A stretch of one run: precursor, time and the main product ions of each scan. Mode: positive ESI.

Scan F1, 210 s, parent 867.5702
mz: 96.0437, 107.0828, 138.0897, 159.1181, 166.0869, 200.1045, 206.1180, 207.1276, 281.1319, 297.2108, 314.1772, 320.1821, 348.2302, 366.2448, 384.2527, 385.2630, 416.2879, 417.2812
Height: 0.23, 0.10, 0.46, 0.15, 0.18, 0.10, 1.00, 0.15, 0.15, 0.10, 0.34, 0.11, 0.17, 0.10, 0.65, 0.11, 0.43, 0.18

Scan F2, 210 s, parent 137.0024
mz: 74.9805, 77.9886, 80.0143, 86.0029, 86.9678, 86.9927, 87.9280, 87.9927, 95.0092, 95.9969, 97.0024, 99.0067, 102.9533, 104.0134, 108.0113, 110.0125, 116.0063, 125.0111
Height: 0.05, 0.30, 0.05, 0.18, 0.04, 0.52, 0.05, 0.11, 1.00, 0.67, 0.10, 0.08, 0.04, 0.14, 0.05, 0.04, 0.11, 0.06

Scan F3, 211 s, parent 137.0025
mz: 77.9743, 77.9878, 86.0032, 86.0384, 86.9932, 87.9974, 88.9666, 90.9826, 95.0089, 95.1214, 95.9986, 97.0040, 99.0059, 104.0143, 108.0104, 108.9968, 116.0065, 125.0107
Height: 0.12, 0.25, 0.30, 0.07, 0.99, 0.05, 0.05, 0.05, 1.00, 0.06, 0.83, 0.10, 0.10, 0.63, 0.09, 0.07, 0.22, 0.13

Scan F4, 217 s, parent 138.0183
mz: 81.9947, 84.9562, 86.9938, 87.9942, 89.0643, 92.1162, 92.9870, 95.0076, 95.9976, 96.1178, 99.9880, 100.9923, 104.0133, 105.0132, 108.9964
Height: 0.12, 0.12, 0.44, 0.59, 0.19, 0.19, 0.18, 0.42, 1.00, 0.08, 0.17, 0.48, 0.51, 0.19, 0.15

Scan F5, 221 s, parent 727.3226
mz: 165.0670, 182.0970, 196.1118, 198.0919, 200.1071, 213.1147, 214.1219, 252.1036, 308.1033, 309.1072, 346.1562, 364.1668, 365.1705, 727.3272
Height: 0.05, 0.04, 0.12, 0.17, 0.18, 0.08, 0.05, 0.10, 0.27, 0.04, 0.05, 1.00, 0.19, 0.04

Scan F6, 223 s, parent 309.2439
mz: 74.9309, 79.0535, 81.0694, 91.0532, 93.0717, 105.0719, 107.0863, 119.0861, 133.1026, 147.1189, 152.9460, 170.9542, 188.9667, 190.9678, 206.9774, 217.1982, 248.9696, 259.2097
Height: 0.54, 0.32, 0.25, 0.34, 0.26, 0.24, 0.15, 0.32, 0.29, 0.17, 1.00, 0.65, 0.88, 0.13, 0.15, 0.22, 0.32, 0.15

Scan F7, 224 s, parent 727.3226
mz: 196.1159, 198.0931, 200.1080, 213.1156, 214.1180, 252.1075, 253.1082, 267.1130, 308.1021, 364.1688, 365.1674, 727.3155
Height: 0.09, 0.13, 0.34, 0.17, 0.12, 0.19, 0.05, 0.07, 0.24, 1.00, 0.24, 0.07

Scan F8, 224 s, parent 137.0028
mz: 77.9883, 79.0199, 86.0035, 86.9725, 86.9934, 95.0091, 95.9992, 102.0014, 104.0151, 108.0115, 116.0063
Height: 0.06, 0.05, 0.46, 0.04, 1.00, 0.99, 0.72, 0.06, 0.35, 0.06, 0.09

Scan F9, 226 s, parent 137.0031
mz: 76.9989, 77.9885, 78.9775, 84.0100, 86.0039, 86.9929, 87.9983, 91.1016, 92.8724, 95.0089, 95.1063, 95.9980, 102.9526, 104.0147, 108.0182, 108.9967, 116.0046, 125.0088
Height: 0.13, 0.13, 0.05, 0.06, 0.24, 0.42, 0.07, 0.05, 0.05, 1.00, 0.05, 0.74, 0.08, 0.63, 0.05, 0.05, 0.29, 0.11

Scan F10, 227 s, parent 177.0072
mz: 76.9954, 77.9915, 86.0037, 86.9990, 87.9987, 88.9923, 91.0568, 95.0092, 96.0030, 97.0039, 104.0138, 105.0135, 108.0091, 108.9944, 116.0064, 117.0045, 118.0023, 125.0104
Height: 0.06, 0.05, 0.35, 0.19, 0.07, 0.04, 0.07, 1.00, 0.25, 0.08, 0.73, 0.24, 0.06, 0.08, 0.33, 0.13, 0.09, 0.21

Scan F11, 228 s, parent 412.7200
mz: 107.0860, 133.0981, 140.0016, 158.0132, 176.0255, 194.0326, 200.0239, 214.0408, 218.0376, 232.0511, 327.6905, 373.7171, 374.2135, 382.7196, 383.2208, 383.7233
Height: 0.04, 0.04, 0.06, 0.15, 0.12, 0.05, 0.09, 0.06, 0.08, 0.10, 0.05, 0.19, 0.07, 1.00, 0.40, 0.08

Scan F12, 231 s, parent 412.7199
mz: 107.0840, 119.0880, 121.0993, 133.1040, 158.0112, 161.0136, 176.0204, 200.0245, 214.0415, 216.1287, 218.0304, 232.0492, 256.1567, 373.7154, 382.7169, 383.2226, 383.7206, 384.2131
Height: 0.11, 0.09, 0.08, 0.10, 0.08, 0.06, 0.13, 0.15, 0.07, 0.06, 0.05, 0.17, 0.05, 0.31, 1.00, 0.38, 0.10, 0.05

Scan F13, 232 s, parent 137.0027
mz: 77.9885, 86.0013, 86.9919, 88.9959, 91.9331, 95.0085, 95.9099, 95.9977, 96.9687, 97.0064, 104.0139, 105.0054, 109.0039, 109.9907, 116.0061, 118.0003, 118.9501, 125.0109
Height: 0.15, 0.34, 0.49, 0.05, 0.05, 1.00, 0.05, 0.92, 0.07, 0.05, 0.53, 0.11, 0.08, 0.06, 0.13, 0.07, 0.11, 0.11

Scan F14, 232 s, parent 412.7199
mz: 84.0453, 98.9744, 110.9767, 116.0013, 122.0563, 126.0548, 133.1005, 176.0247, 214.0373, 215.9842, 218.0286, 232.0500, 318.6778, 373.7146, 374.2169, 382.7204, 383.2194, 395.2270
Height: 0.10, 0.10, 0.11, 0.14, 0.12, 0.10, 0.19, 0.13, 0.15, 0.11, 0.12, 0.10, 0.14, 0.66, 0.16, 1.00, 0.45, 0.10

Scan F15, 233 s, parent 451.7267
mz: 133.1011, 140.0022, 158.0150, 182.0150, 200.0221, 218.0331, 232.0495, 331.2166, 373.7178, 374.2165, 382.7180, 383.2217, 383.7037, 413.2263
Height: 0.07, 0.06, 0.15, 0.05, 0.07, 0.04, 0.07, 0.04, 0.18, 0.07, 1.00, 0.26, 0.04, 0.04

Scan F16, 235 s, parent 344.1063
mz: 105.0693, 114.0109, 117.0564, 123.0793, 130.0667, 131.0713, 154.0666, 155.0792, 158.0722, 167.0824, 168.0801, 169.0817, 182.0993, 191.0741, 193.0865, 217.0861, 230.0978, 232.1078
Height: 0.42, 0.79, 0.34, 0.36, 1.00, 0.53, 0.52, 0.40, 0.49, 0.41, 0.60, 0.49, 0.37, 0.35, 0.34, 0.45, 0.66, 0.45

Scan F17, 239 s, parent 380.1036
mz: 81.0716, 119.0875, 133.0636, 135.0769, 139.0038, 199.0725, 224.0054, 244.0586, 278.0137, 302.0392, 307.1190, 344.1213, 380.1049
Height: 0.06, 0.09, 0.11, 0.17, 0.05, 0.09, 0.09, 0.08, 0.12, 0.07, 0.11, 0.21, 1.00

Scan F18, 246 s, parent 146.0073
mz: 74.9841, 77.9901, 86.0038, 86.9934, 88.0012, 94.9919, 95.0114, 96.0004, 104.0091, 104.1365, 107.9653, 116.0021, 125.0097
Height: 0.30, 0.64, 0.43, 0.40, 0.25, 0.21, 1.00, 0.77, 0.24, 0.17, 0.28, 0.22, 0.31

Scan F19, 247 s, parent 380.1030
mz: 92.0488, 129.0467, 140.9672, 145.0427, 153.0564, 154.0619, 154.9866, 158.0196, 177.0965, 179.0168, 242.0951, 271.2144, 277.2078, 297.0816, 310.9094, 337.1783, 339.1945, 380.1021
Height: 0.07, 0.10, 0.07, 0.07, 0.08, 0.07, 0.08, 0.07, 0.12, 0.11, 0.07, 0.12, 0.12, 0.18, 0.10, 0.10, 0.09, 1.00

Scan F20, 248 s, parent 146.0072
mz: 77.9694, 77.9899, 79.0184, 86.9921, 90.9414, 91.0572, 95.0079, 96.0005, 97.0019, 100.9203, 104.0159, 104.0354, 118.9293, 128.9533, 134.9209, 134.9608, 137.9274
Height: 0.14, 0.13, 0.08, 0.24, 0.11, 0.10, 1.00, 0.31, 0.18, 0.15, 0.10, 0.06, 0.09, 0.07, 0.07, 0.06, 0.06

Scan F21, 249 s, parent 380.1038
mz: 79.0206, 84.9624, 121.1001, 141.0592, 148.0431, 153.9734, 157.8532, 177.1106, 179.0089, 188.1080, 200.1553, 235.0930, 246.1297, 281.0573, 302.1612, 362.1457, 363.1013, 380.0999
Height: 0.09, 0.20, 0.08, 0.08, 0.13, 0.09, 0.09, 0.12, 0.16, 0.13, 0.10, 0.09, 0.16, 0.09, 0.11, 0.10, 0.14, 1.00

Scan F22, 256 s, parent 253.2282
mz: 71.0593, 95.0848, 107.0893, 132.9177, 139.0862, 139.9193, 141.1017, 155.1203, 155.8923, 156.1175, 158.9570, 170.9036, 170.9204, 182.1936, 188.9285, 193.9027, 196.2105, 253.2272
Height: 0.13, 0.01, 0.01, 0.01, 0.01, 0.01, 0.03, 0.01, 0.01, 0.01, 0.01, 0.01, 0.01, 0.01, 0.01, 0.01, 0.01, 1.00

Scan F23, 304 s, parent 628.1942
mz: 73.0453, 91.0573, 167.0556, 223.0646, 225.0425, 226.0476, 267.0005, 281.0523, 285.0101, 299.0622, 300.0621, 355.0711, 356.0720, 357.0662, 359.0300, 371.1017, 372.1059, 429.0866
Height: 0.18, 0.31, 0.26, 0.65, 1.00, 0.16, 0.12, 0.13, 0.54, 0.93, 0.20, 0.90, 0.29, 0.12, 0.26, 0.45, 0.13, 0.14

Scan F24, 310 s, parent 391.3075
mz: 77.0047, 77.0448, 79.0202, 85.0447, 95.0179, 99.0610, 105.0325, 105.0654, 117.0526, 117.0710, 135.0851, 147.0853, 161.1005, 206.8376, 286.0985, 287.8669, 289.8631, 391.3081
Height: 0.02, 0.01, 0.12, 0.02, 0.02, 0.01, 0.01, 0.01, 0.01, 0.03, 0.02, 0.01, 0.01, 0.01, 0.01, 0.01, 0.01, 1.00

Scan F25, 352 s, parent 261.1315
mz: 79.0214, 85.9465, 105.9575, 117.0702, 124.9381, 133.0624, 154.9476, 160.9330, 170.9990, 180.0874, 185.0358, 189.0020, 189.0922, 192.9638, 194.0142, 209.7793, 245.1521, 261.1326
Height: 0.05, 0.05, 0.05, 0.05, 0.04, 0.09, 0.14, 0.04, 0.17, 0.04, 0.05, 0.06, 0.05, 0.08, 0.09, 0.05, 0.09, 1.00

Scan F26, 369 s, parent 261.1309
mz: 74.9378, 79.0202, 92.9487, 105.9154, 134.0685, 156.9642, 159.1185, 162.9806, 170.9948, 171.9934, 174.1062, 187.9499, 189.0069, 201.0447, 212.0292, 233.9035, 235.8756, 261.1302
Height: 0.08, 0.18, 0.04, 0.03, 0.08, 0.10, 0.04, 0.04, 0.18, 0.05, 0.05, 0.04, 0.08, 0.04, 0.04, 0.03, 0.04, 1.00

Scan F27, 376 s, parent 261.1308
mz: 91.0536, 107.9541, 115.9682, 118.9679, 122.9421, 155.9516, 156.9635, 157.9884, 164.9414, 170.9950, 172.9583, 189.0018, 189.0913, 192.0813, 200.9514, 215.8921, 219.1233, 261.1313
Height: 0.04, 0.06, 0.05, 0.04, 0.04, 0.06, 0.20, 0.06, 0.07, 0.21, 0.12, 0.07, 0.09, 0.04, 0.06, 0.05, 0.04, 1.00

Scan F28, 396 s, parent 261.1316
mz: 79.0213, 133.0979, 145.0676, 146.0825, 152.9517, 152.9872, 154.9479, 158.0720, 162.9792, 170.9940, 172.9589, 176.0001, 189.0932, 194.0216, 215.9531, 226.2501, 238.0120, 261.1328
Height: 0.05, 0.06, 0.05, 0.05, 0.04, 0.09, 0.06, 0.04, 0.07, 0.20, 0.06, 0.13, 0.06, 0.07, 0.06, 0.05, 0.05, 1.00

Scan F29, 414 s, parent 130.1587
mz: 119.9732, 128.4906
Height: 0.81, 1.00

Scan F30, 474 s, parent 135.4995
mz: 72.9355, 77.9894, 79.0169, 86.0031, 86.9922, 87.0244, 87.9064, 88.9167, 90.9471, 91.9855, 95.0102, 95.9985, 100.9420, 104.0137, 105.0005, 106.9239, 108.9572, 123.9920
Height: 0.08, 0.24, 0.08, 0.33, 1.00, 0.07, 0.10, 0.07, 0.60, 0.10, 0.88, 0.60, 0.07, 0.59, 0.07, 0.09, 0.20, 0.08

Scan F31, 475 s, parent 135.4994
mz: 72.9376, 77.9879, 79.0205, 86.0024, 86.9924, 90.9498, 95.0089, 95.9992, 99.0057, 100.9449, 102.9496, 104.0146, 108.9585, 116.9092, 118.9249, 125.0142, 125.9581, 126.9653
Height: 0.69, 0.24, 0.14, 0.34, 0.92, 0.32, 0.85, 1.00, 0.08, 0.16, 0.08, 0.70, 0.42, 0.25, 0.10, 0.09, 0.09, 0.09

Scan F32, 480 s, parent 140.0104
mz: 80.9922, 88.9878, 90.9816, 97.0065, 99.0029, 101.0038, 101.9914, 104.9591, 109.9401, 110.9712, 110.9904, 118.0182, 119.0135, 121.9579, 122.9531, 124.9658, 125.0018, 126.9799
Height: 0.25, 0.23, 0.17, 1.00, 1.00, 0.07, 0.08, 0.09, 0.06, 0.07, 0.15, 0.07, 0.20, 0.08, 0.08, 0.39, 0.11, 0.10

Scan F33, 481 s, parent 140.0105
mz: 77.9872, 78.9958, 80.9769, 80.9946, 86.9911, 93.9803, 95.0086, 97.0066, 97.9956, 98.9736, 99.0034, 101.9939, 113.0236, 118.0159, 119.0153, 124.9656, 125.9720, 127.9722
Height: 0.21, 1.00, 0.15, 0.12, 0.11, 0.13, 0.17, 0.74, 0.11, 0.18, 0.89, 0.15, 0.12, 0.35, 0.19, 0.42, 0.32, 0.11

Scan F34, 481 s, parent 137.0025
mz: 76.9972, 77.9877, 80.0138, 86.0024, 86.9930, 87.9928, 90.9449, 95.0087, 95.9982, 97.0057, 99.0061, 102.9501, 104.0146, 105.0034, 107.9979, 116.0056, 125.0127
Height: 0.10, 0.24, 0.05, 0.37, 0.80, 0.06, 0.06, 0.90, 1.00, 0.09, 0.05, 0.04, 0.93, 0.06, 0.04, 0.13, 0.16

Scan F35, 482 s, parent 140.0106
mz: 78.9978, 80.9935, 88.9948, 90.9895, 92.9883, 97.0080, 99.0032, 101.0000, 108.9708, 110.9871, 111.9558, 115.0205, 119.0159, 122.9472, 124.9667, 124.9986, 126.9692
Height: 0.34, 0.19, 0.13, 0.10, 0.04, 1.00, 0.76, 0.06, 0.05, 0.09, 0.06, 0.11, 0.11, 0.05, 0.08, 0.06, 0.06

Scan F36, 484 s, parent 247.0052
mz: 90.9026, 108.9115, 109.9781, 125.0017, 125.9714, 140.9966, 143.0119, 143.9835, 153.8935, 159.0071, 168.9173, 168.9915, 171.9053, 171.9767, 186.9288, 187.0021, 189.9151
Height: 0.09, 0.04, 0.11, 0.21, 0.07, 0.22, 0.53, 0.37, 0.12, 1.00, 0.26, 0.23, 0.31, 0.04, 0.61, 0.74, 0.11

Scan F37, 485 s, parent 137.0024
mz: 76.9974, 77.9868, 79.0176, 86.0045, 86.9924, 87.9277, 95.0084, 95.9984, 97.0045, 104.0140, 105.0114, 106.9995, 108.0096, 116.0057, 116.9960, 125.0123
Height: 0.13, 0.24, 0.06, 0.33, 0.93, 0.05, 1.00, 0.72, 0.09, 0.56, 0.04, 0.08, 0.11, 0.19, 0.05, 0.11

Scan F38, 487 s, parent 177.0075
mz: 77.9882, 79.0209, 86.0042, 86.9943, 87.9948, 95.0090, 96.0040, 97.0065, 104.0138, 105.0142, 108.0006, 116.0059, 117.0036, 118.0014, 125.0095, 126.0069, 146.0080
Height: 0.05, 0.04, 0.28, 0.17, 0.06, 1.00, 0.34, 0.08, 0.58, 0.17, 0.04, 0.17, 0.16, 0.17, 0.11, 0.10, 0.07

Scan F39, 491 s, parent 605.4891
mz: 123.9930, 150.9522, 152.9467, 154.9464, 155.9342, 168.9597, 170.9575, 188.9685, 247.9318, 321.9282, 536.4943, 545.4884, 545.9919, 546.4906, 565.9655, 566.4849, 575.4882, 575.9921
Height: 0.04, 0.06, 0.52, 0.06, 0.14, 0.07, 1.00, 0.23, 0.13, 0.08, 0.08, 0.90, 0.11, 0.10, 0.11, 0.06, 0.19, 0.06

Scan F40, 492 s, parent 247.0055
mz: 90.9034, 97.0085, 99.0046, 125.0004, 125.9697, 127.9890, 140.9959, 143.0116, 143.9828, 153.8939, 157.0150, 159.0077, 168.9201, 168.9909, 171.9046, 186.9287, 187.0018, 189.9170
Height: 0.06, 0.07, 0.07, 0.22, 0.07, 0.04, 0.23, 0.46, 0.41, 0.14, 0.05, 1.00, 0.08, 0.33, 0.22, 0.40, 0.56, 0.12

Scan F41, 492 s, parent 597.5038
mz: 136.9741, 154.9844, 172.9968, 341.9281, 395.4762, 433.9413, 451.4925, 498.4967, 507.4906, 519.4891, 519.9990, 520.4958, 528.4969, 528.9979, 537.5021, 538.0013, 565.9653, 566.9458
Height: 0.08, 0.07, 0.09, 0.05, 0.06, 0.05, 0.06, 0.07, 0.05, 0.30, 0.12, 0.05, 1.00, 0.16, 0.11, 0.07, 0.06, 0.05

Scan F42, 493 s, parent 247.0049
mz: 90.9028, 99.0029, 109.9746, 125.0027, 125.9723, 140.9964, 143.0109, 143.9828, 153.8956, 159.0073, 168.9172, 168.9913, 171.9060, 186.9289, 187.0014, 189.9150
Height: 0.06, 0.04, 0.05, 0.16, 0.05, 0.19, 0.51, 0.34, 0.11, 1.00, 0.12, 0.33, 0.35, 0.25, 0.65, 0.05

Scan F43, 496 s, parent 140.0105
mz: 78.9930, 79.0192, 80.9913, 96.9727, 97.0088, 99.0005, 104.0129, 105.9657, 108.9721, 110.0084, 115.0174, 117.0125, 118.9929, 120.0262, 122.9697, 124.9625, 124.9953, 125.9565
Height: 0.22, 0.08, 0.24, 0.08, 1.00, 0.33, 0.12, 0.08, 0.07, 0.33, 0.10, 0.28, 0.15, 0.08, 0.09, 0.53, 0.12, 0.24

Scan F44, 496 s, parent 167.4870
mz: 72.9361, 79.0201, 87.0209, 90.9475, 91.9880, 100.0001, 100.9437, 100.9907, 101.9993, 108.0158, 109.0067, 111.0047, 123.9925, 134.9193, 134.9560, 150.9523, 152.9306, 152.9666
Height: 0.24, 0.21, 0.26, 0.19, 0.18, 0.55, 0.17, 0.26, 0.74, 0.33, 0.44, 0.52, 0.35, 0.31, 1.00, 0.28, 0.28, 0.89

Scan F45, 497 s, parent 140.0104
mz: 78.9972, 79.0208, 80.9906, 88.9932, 90.0074, 91.9979, 97.0062, 99.0035, 101.9908, 117.0142, 119.0113, 122.9696, 124.9681, 125.9533, 125.9712, 126.9959
Height: 0.29, 0.17, 0.07, 0.06, 0.10, 0.08, 1.00, 0.33, 0.10, 0.14, 0.11, 0.12, 0.32, 0.08, 0.15, 0.05

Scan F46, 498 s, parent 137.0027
mz: 76.9992, 77.9876, 86.0015, 86.9928, 87.9933, 90.9396, 94.9844, 95.0093, 95.9698, 95.9989, 97.0019, 99.0073, 104.0159, 107.9893, 116.0073, 118.0126, 125.0130
Height: 0.06, 0.55, 0.19, 0.79, 0.12, 0.06, 0.09, 1.00, 0.06, 0.81, 0.12, 0.05, 0.45, 0.05, 0.05, 0.06, 0.11

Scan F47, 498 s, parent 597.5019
mz: 136.9743, 154.9842, 155.9852, 170.9574, 172.9956, 395.4858, 442.4765, 451.4891, 498.4867, 507.5012, 519.4846, 528.4959, 529.0016, 529.5063, 537.5049, 545.4863, 545.9575, 565.9704
Height: 0.05, 0.09, 0.06, 0.04, 0.12, 0.08, 0.05, 0.07, 0.14, 0.11, 0.13, 1.00, 0.21, 0.04, 0.14, 0.05, 0.05, 0.10

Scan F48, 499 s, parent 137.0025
mz: 73.9815, 77.0006, 77.9741, 77.9877, 78.9903, 85.9906, 86.0038, 86.9935, 94.9593, 95.0075, 95.9997, 97.0096, 99.0104, 104.0113, 105.0048, 105.9168, 111.9617, 115.0220
Height: 0.06, 0.14, 0.06, 0.21, 0.09, 0.09, 0.18, 1.00, 0.07, 0.47, 0.67, 0.24, 0.07, 0.29, 0.07, 0.06, 0.06, 0.07

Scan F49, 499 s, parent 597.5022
mz: 154.9842, 170.9566, 172.9978, 342.9373, 451.4891, 498.4963, 507.4997, 519.4934, 519.7252, 519.9987, 528.4975, 528.9921, 529.4982, 537.4988, 545.4978, 545.9650, 565.9440, 565.9717
Height: 0.11, 0.08, 0.10, 0.06, 0.07, 0.19, 0.08, 0.31, 0.06, 0.16, 1.00, 0.23, 0.11, 0.08, 0.09, 0.06, 0.04, 0.05

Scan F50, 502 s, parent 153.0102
mz: 78.9969, 79.0224, 88.9912, 90.9486, 97.0071, 101.0135, 104.9928, 108.9872, 109.0115, 110.0194, 123.0084, 125.9588, 127.0019, 132.0126, 140.9792, 141.0168, 141.9850, 150.9535
Height: 0.39, 0.14, 0.07, 0.12, 1.00, 0.18, 0.15, 0.13, 0.09, 0.15, 0.36, 0.10, 0.08, 0.13, 0.45, 0.36, 0.11, 0.07

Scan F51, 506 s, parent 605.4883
mz: 137.9236, 152.9480, 153.0116, 155.9357, 168.9598, 170.9576, 173.9478, 188.9693, 319.9377, 321.9341, 536.4752, 544.4816, 545.4880, 545.9946, 546.4804, 565.9658, 566.4864, 575.4883
Height: 0.20, 0.58, 0.06, 0.23, 0.07, 0.97, 0.11, 0.14, 0.07, 0.05, 0.06, 0.05, 1.00, 0.13, 0.06, 0.07, 0.08, 0.17

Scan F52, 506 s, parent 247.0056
mz: 90.9038, 97.0070, 109.9787, 125.0015, 140.9971, 143.0123, 143.9824, 153.8949, 157.0102, 159.0073, 168.9170, 168.9919, 171.9044, 186.9294, 187.0025, 188.9243, 189.9221, 204.9382
Height: 0.11, 0.06, 0.06, 0.33, 0.16, 0.45, 0.36, 0.16, 0.05, 1.00, 0.09, 0.38, 0.31, 0.38, 0.78, 0.05, 0.04, 0.05

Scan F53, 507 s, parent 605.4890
mz: 137.9225, 150.9493, 152.9473, 153.9498, 155.9337, 168.9639, 170.9573, 173.9458, 188.9687, 247.9324, 319.9391, 321.9261, 545.4888, 545.9523, 545.9980, 546.4959, 566.4809, 575.4911
Height: 0.13, 0.07, 0.71, 0.06, 0.17, 0.10, 0.98, 0.06, 0.17, 0.14, 0.08, 0.11, 1.00, 0.07, 0.17, 0.16, 0.08, 0.27

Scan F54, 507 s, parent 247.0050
mz: 79.0229, 108.9144, 125.0004, 125.9732, 126.9212, 127.9866, 140.9958, 143.0122, 143.9828, 153.8922, 159.0075, 168.9176, 168.9923, 171.9047, 171.9823, 186.9288, 187.0017, 189.9138
Height: 0.07, 0.05, 0.15, 0.05, 0.05, 0.04, 0.19, 0.56, 0.34, 0.16, 1.00, 0.16, 0.11, 0.23, 0.06, 0.26, 0.54, 0.05

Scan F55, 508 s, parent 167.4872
mz: 79.0055, 79.0196, 88.0077, 90.9483, 91.9838, 97.0055, 100.0021, 101.9978, 108.0170, 109.0068, 111.0034, 120.9816, 134.9573, 135.9263, 138.9881, 150.9505, 152.9294, 152.9666
Height: 0.14, 0.18, 0.15, 0.23, 0.15, 0.23, 0.79, 1.00, 0.31, 0.43, 0.21, 0.18, 0.70, 0.16, 0.16, 0.19, 0.21, 0.39

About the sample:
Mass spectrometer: Maxis II HD Bruker q-TOF
Sample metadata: run type: standard
Project: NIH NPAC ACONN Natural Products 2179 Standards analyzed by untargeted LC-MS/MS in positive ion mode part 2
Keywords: Standards, Natural Products, NIH, Spectral libraries, Pure compounds
Accession: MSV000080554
